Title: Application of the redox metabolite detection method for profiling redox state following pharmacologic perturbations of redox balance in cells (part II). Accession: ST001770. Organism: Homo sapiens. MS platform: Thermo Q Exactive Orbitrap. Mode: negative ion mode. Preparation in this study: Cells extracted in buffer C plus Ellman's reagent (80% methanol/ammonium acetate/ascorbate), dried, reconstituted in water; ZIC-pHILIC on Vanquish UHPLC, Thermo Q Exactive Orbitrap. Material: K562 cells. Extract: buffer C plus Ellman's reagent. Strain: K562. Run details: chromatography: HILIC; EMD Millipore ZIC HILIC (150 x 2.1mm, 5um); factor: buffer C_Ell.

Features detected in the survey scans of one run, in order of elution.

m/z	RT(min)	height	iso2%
123.999	3.92	9.7e5	-
155.976	3.92	8.2e5	-
229.975	3.92	6.3e5	-
290.105	3.96	8.5e5	-
395.170	3.99	1.1e6	-
286.972	4.06	1.1e6	-
258.548	4.24	1.0e6	-
307.004	4.29	8.9e5	-
396.040	4.61	5.6e5	-
231.995	4.77	1.1e6	-
685.206	4.77	8.8e5	-
147.045	4.80	1.1e6	-
395.031	4.80	7.6e5	-
281.249	4.84	1.0e6	-
395.180	4.84	1.0e6	-
178.992	4.84	8.6e5	-
138.002	4.84	8.2e5	-
258.020	4.84	5.4e5	-
278.984	4.84	4.3e5	-
563.988	4.84	3.4e5	-
394.759	4.88	9.6e5	-
382.966	4.88	8.9e5	-
325.185	4.88	7.2e5	-
306.967	4.89	5.6e5	-
813.927	4.91	1.1e6	-
394.885	4.91	5.3e5	-
322.989	4.91	5.3e5	-
188.984	4.91	3.7e5	-
586.994	4.91	3.4e5	-
144.067	4.95	7.7e5	-
257.960	4.95	6.8e5	-
625.950	4.95	3.3e5	-
229.011	4.95	3.3e5	-
395.055	4.98	6.7e5	-
175.025	4.98	4.0e5	-
394.763	4.98	3.8e5	-
394.750	4.98	3.7e5	-
244.008	4.98	3.5e5	-
395.175	5.00	6.3e5	-
417.951	5.00	3.2e5	-
